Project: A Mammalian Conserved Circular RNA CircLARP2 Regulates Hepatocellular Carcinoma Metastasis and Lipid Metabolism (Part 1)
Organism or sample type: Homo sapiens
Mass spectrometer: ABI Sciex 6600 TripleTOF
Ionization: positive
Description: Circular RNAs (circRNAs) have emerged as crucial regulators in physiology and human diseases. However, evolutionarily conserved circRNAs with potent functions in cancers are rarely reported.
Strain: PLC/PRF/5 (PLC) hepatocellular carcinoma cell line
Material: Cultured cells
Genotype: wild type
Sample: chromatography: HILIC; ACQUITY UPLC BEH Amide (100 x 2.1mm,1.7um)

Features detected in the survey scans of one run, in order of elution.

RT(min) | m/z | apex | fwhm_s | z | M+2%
3.53 | 174.075 | 7.3e3 | 4 | 1 | 75
3.53 | 220.083 | 5.9e3 | 9 | - | -
3.53 | 177.042 | 4.4e3 | 19 | - | -
3.54 | 327.140 | 4.0e3 | 4 | - | -
3.54 | 265.154 | 4.0e3 | 3 | - | -
3.54 | 556.392 | 3.5e3 | 4 | - | -
3.55 | 263.104 | 1.8e4 | 3 | 1 | 11
3.55 | 231.079 | 4.1e3 | 5 | - | -
3.55 | 455.320 | 2.5e3 | 3 | - | -
3.56 | 128.106 | 4.6e3 | 4 | - | -
3.56 | 346.125 | 4.3e3 | 4 | - | -
3.56 | 132.100 | 3.2e3 | 5 | - | -
3.56 | 174.112 | 2.8e3 | 4 | - | -
3.56 | 414.296 | 2.3e3 | 3 | - | -
3.57 | 307.042 | 3.3e3 | 4 | - | -
3.57 | 263.141 | 2.7e3 | 7 | 1 | -
3.59 | 446.055 | 3.2e3 | 9 | - | -
3.59 | 368.158 | 2.3e3 | 4 | - | -
3.60 | 260.184 | 1.8e4 | 5 | 1 | -
3.60 | 247.073 | 6.5e3 | 4 | 1 | -
3.60 | 330.237 | 4.6e3 | 4 | 1 | 23
3.60 | 229.063 | 2.5e3 | 4 | - | -
3.61 | 605.059 | 1.2e4 | 16 | 1 | 91
3.61 | 713.063 | 9.5e3 | 15 | 1 | 80
3.61 | 711.063 | 7.9e3 | 14 | - | -
3.61 | 144.102 | 7.1e3 | 3 | - | -
3.61 | 609.053 | 6.3e3 | 14 | - | -
3.61 | 499.053 | 5.9e3 | 14 | - | -
3.61 | 603.062 | 5.7e3 | 16 | 1 | -
3.61 | 660.059 | 5.5e3 | 14 | - | -
3.61 | 390.133 | 5.0e3 | 4 | - | -
3.61 | 552.059 | 4.5e3 | 12 | 1 | 92
3.61 | 497.058 | 3.9e3 | 8 | 1 | -
3.61 | 717.056 | 3.8e3 | 15 | 1 | 38
3.61 | 709.068 | 3.6e3 | 16 | 1 | -
3.61 | 662.055 | 3.5e3 | 16 | - | -
3.61 | 315.084 | 3.4e3 | 5 | 1 | -
3.61 | 361.089 | 3.3e3 | 4 | - | -
3.61 | 550.061 | 2.8e3 | 15 | 1 | -
3.61 | 656.066 | 2.8e3 | 14 | - | -
3.61 | 664.051 | 2.3e3 | 15 | - | -
3.63 | 201.158 | 4.9e3 | 3 | - | -
3.63 | 190.107 | 4.9e3 | 5 | - | -
3.63 | 179.040 | 4.1e3 | 17 | - | -
3.63 | 658.065 | 3.8e3 | 12 | - | -
3.63 | 446.049 | 3.6e3 | 11 | - | -
3.63 | 501.049 | 3.2e3 | 16 | - | -
3.63 | 418.550 | 2.6e3 | 17 | - | -
3.64 | 251.102 | 1.3e4 | 4 | - | -
3.64 | 233.093 | 4.1e3 | 4 | - | -
3.64 | 439.337 | 2.4e3 | 5 | 1 | -
3.65 | 295.164 | 1.1e4 | 5 | 1 | -
3.65 | 263.104 | 1.1e4 | 4 | - | -
3.65 | 146.061 | 7.3e3 | 5 | - | -
3.65 | 174.056 | 6.6e3 | 4 | 1 | -
3.65 | 264.109 | 3.7e3 | 3 | - | -
3.66 | 144.065 | 2.0e4 | 4 | - | -
3.66 | 192.068 | 9.6e3 | 4 | - | -
3.66 | 150.057 | 7.7e3 | 5 | - | -
3.66 | 421.240 | 7.2e3 | 4 | 1 | -
3.66 | 133.031 | 3.6e3 | 4 | - | -
3.66 | 104.052 | 3.2e3 | 5 | - | -
3.66 | 529.263 | 3.0e3 | 4 | - | -
3.68 | 231.170 | 1.2e4 | 4 | - | -
3.68 | 249.089 | 9.0e3 | 5 | 1 | -
3.68 | 313.122 | 3.3e3 | 6 | - | -
3.68 | 393.209 | 2.4e3 | 5 | - | -
3.69 | 267.133 | 1.1e4 | 4 | - | -
3.69 | 277.117 | 1.0e4 | 5 | - | -
3.69 | 166.085 | 6.1e3 | 3 | - | -
3.69 | 188.037 | 5.5e3 | 4 | - | -
3.69 | 249.124 | 4.4e3 | 4 | - | -
3.69 | 692.440 | 4.2e3 | 5 | - | -
3.69 | 280.095 | 4.0e3 | 4 | - | -
3.69 | 207.059 | 3.8e3 | 4 | - | -
3.69 | 366.198 | 3.8e3 | 3 | - | -
3.69 | 120.081 | 3.8e3 | 5 | - | -
3.69 | 387.258 | 3.3e3 | 4 | - | -
3.69 | 102.036 | 3.2e3 | 4 | - | -
3.69 | 316.221 | 2.9e3 | 5 | - | -
3.69 | 102.054 | 2.7e3 | 4 | - | -
3.69 | 250.031 | 2.4e3 | 4 | - | -
3.69 | 233.058 | 2.4e3 | 5 | - | -
3.69 | 295.125 | 2.4e3 | 3 | - | -
3.69 | 237.122 | 2.3e3 | 4 | - | -
3.70 | 123.043 | 1.7e4 | 4 | - | -
3.70 | 147.043 | 1.1e4 | 3 | - | -
3.70 | 281.149 | 9.7e3 | 3 | - | -
3.70 | 235.020 | 6.8e3 | 4 | - | -
3.70 | 160.043 | 5.5e3 | 7 | - | -
3.70 | 118.065 | 4.9e3 | 4 | - | -
3.70 | 302.207 | 4.5e3 | 4 | - | -
3.70 | 95.048 | 4.1e3 | 3 | - | -
3.70 | 162.021 | 3.5e3 | 4 | - | -
3.70 | 329.098 | 3.5e3 | 6 | - | -
3.70 | 229.064 | 3.3e3 | 5 | - | -
3.70 | 107.049 | 3.3e3 | 7 | - | -
3.70 | 264.105 | 2.8e3 | 4 | - | -
3.70 | 231.132 | 2.6e3 | 2 | - | -
3.70 | 204.049 | 2.5e3 | 6 | - | -
3.70 | 694.458 | 2.4e3 | 4 | - | -
3.71 | 132.101 | 1.1e4 | 4 | 1 | -
3.71 | 197.127 | 1.0e4 | 4 | 1 | -
3.71 | 74.096 | 6.8e3 | 5 | - | -
3.71 | 261.143 | 5.6e3 | 5 | - | -
3.71 | 198.061 | 5.6e3 | 4 | - | -
3.71 | 219.074 | 5.5e3 | 4 | 1 | -
3.71 | 184.072 | 4.7e3 | 4 | - | -
3.71 | 156.076 | 4.4e3 | 7 | 1 | -
3.71 | 175.118 | 3.7e3 | 13 | - | -
3.71 | 72.080 | 3.6e3 | 34 | - | -
3.71 | 130.049 | 2.5e3 | 5 | - | -
3.71 | 442.214 | 2.3e3 | 3 | 1 | -
3.72 | 246.072 | 9.1e3 | 3 | - | -
3.72 | 217.152 | 6.6e3 | 4 | 1 | -
3.72 | 120.101 | 6.4e3 | 8 | - | -
3.72 | 268.103 | 4.8e3 | 10 | - | -
3.72 | 152.056 | 4.7e3 | 7 | - | -
3.72 | 175.071 | 4.0e3 | 3 | - | -
3.72 | 692.447 | 3.7e3 | 8 | 1 | -
3.72 | 401.159 | 2.7e3 | 4 | 1 | -
3.74 | 265.103 | 3.8e3 | 8 | - | -
3.74 | 215.047 | 2.8e3 | 4 | - | -
3.75 | 301.148 | 4.6e3 | 14 | - | -
3.75 | 128.106 | 2.4e3 | 10 | - | -
3.76 | 275.159 | 1.5e4 | 6 | 1 | 2
3.76 | 98.974 | 3.6e3 | 6 | - | -
3.76 | 258.168 | 3.2e3 | 5 | 1 | -
3.76 | 307.042 | 3.0e3 | 12 | 1 | -
3.76 | 170.092 | 2.6e3 | 10 | - | -
3.77 | 136.061 | 7.4e3 | 20 | - | -
3.77 | 666.431 | 5.8e3 | 9 | 1 | 11
3.79 | 111.055 | 1.5e4 | 23 | - | -
3.79 | 298.095 | 4.4e3 | 22 | - | -
3.79 | 284.097 | 3.4e3 | 9 | - | -
3.80 | 338.340 | 8.6e3 | 12 | 1 | -
3.80 | 220.110 | 7.5e3 | 3 | - | -
3.80 | 174.111 | 4.2e3 | 8 | - | -
3.80 | 387.259 | 3.7e3 | 5 | 1 | -
3.80 | 348.155 | 2.9e3 | 5 | - | -
3.81 | 302.194 | 1.2e4 | 4 | 1 | -
3.81 | 232.092 | 1.2e4 | 4 | 1 | -
3.81 | 272.184 | 8.3e3 | 4 | 1 | -
3.81 | 283.123 | 3.7e3 | 9 | - | -
3.83 | 158.116 | 1.6e4 | 6 | 1 | -
3.83 | 281.148 | 3.0e3 | 5 | - | -
3.83 | 170.090 | 2.8e3 | 19 | - | -
3.83 | 148.061 | 2.6e3 | 4 | - | -
3.83 | 753.443 | 2.5e3 | 5 | 1 | -
3.83 | 249.086 | 2.2e3 | 7 | - | -
3.85 | 342.237 | 4.8e3 | 6 | 1 | -
3.85 | 242.096 | 2.9e3 | 3 | - | -
3.85 | 339.288 | 2.7e3 | 4 | - | -
3.85 | 589.333 | 2.4e3 | 5 | 1 | -
3.86 | 174.021 | 1.7e4 | 5 | 1 | -
3.86 | 412.206 | 7.0e3 | 8 | - | -
3.86 | 76.039 | 4.8e3 | 4 | - | -
3.86 | 463.004 | 3.3e3 | 5 | - | -
3.86 | 414.332 | 2.3e3 | 4 | - | -
3.86 | 419.033 | 2.3e3 | 3 | - | -
3.87 | 257.074 | 1.6e4 | 5 | - | -
3.87 | 213.030 | 1.5e4 | 4 | 1 | -
3.87 | 273.047 | 1.5e4 | 5 | 1 | 14
3.87 | 570.278 | 4.9e3 | 8 | - | -
3.87 | 447.031 | 4.1e3 | 5 | - | -
3.87 | 250.986 | 2.7e3 | 7 | - | -
3.87 | 441.014 | 2.3e3 | 5 | - | -
3.88 | 146.026 | 4.6e3 | 11 | - | -
3.88 | 821.473 | 4.5e3 | 3 | 1 | -
3.88 | 229.001 | 4.3e3 | 3 | - | -
3.88 | 836.478 | 2.5e3 | 7 | 1 | -
3.89 | 271.073 | 1.0e4 | 11 | 1 | 19
3.89 | 245.411 | 6.2e3 | 7 | - | -
3.89 | 304.213 | 4.4e3 | 3 | 1 | -
3.89 | 1087.675 | 3.7e3 | 6 | 1 | 27
3.89 | 243.079 | 3.3e3 | 5 | - | -
3.89 | 843.454 | 3.2e3 | 5 | 1 | -
3.91 | 112.050 | 5.8e3 | 7 | - | -
3.91 | 129.101 | 5.3e3 | 7 | - | -
3.91 | 245.408 | 5.2e3 | 5 | - | -
3.91 | 266.074 | 3.5e3 | 7 | - | -
3.91 | 361.272 | 2.6e3 | 3 | - | -
3.92 | 187.096 | 1.9e4 | 7 | - | -
3.92 | 134.026 | 1.5e4 | 10 | - | -
3.92 | 526.309 | 1.4e4 | 5 | 1 | 7
3.92 | 238.106 | 1.0e4 | 7 | 1 | -
3.92 | 341.303 | 7.6e3 | 4 | 1 | -
3.92 | 189.134 | 5.9e3 | 10 | 1 | -
3.92 | 124.086 | 4.2e3 | 23 | - | -
3.92 | 548.290 | 3.5e3 | 6 | 1 | -
3.92 | 188.174 | 2.7e3 | 21 | - | -
3.92 | 360.192 | 2.2e3 | 6 | - | -
3.93 | 524.294 | 1.4e4 | 5 | 1 | -
3.93 | 268.149 | 4.6e3 | 5 | 1 | -
3.93 | 205.085 | 3.4e3 | 21 | - | -
3.93 | 546.274 | 3.1e3 | 4 | 1 | -
3.93 | 288.191 | 3.1e3 | 6 | - | -
3.93 | 100.111 | 3.0e3 | 5 | - | -
3.94 | 188.177 | 3.4e3 | 8 | - | -
3.94 | 149.023 | 3.3e3 | 26 | - | -
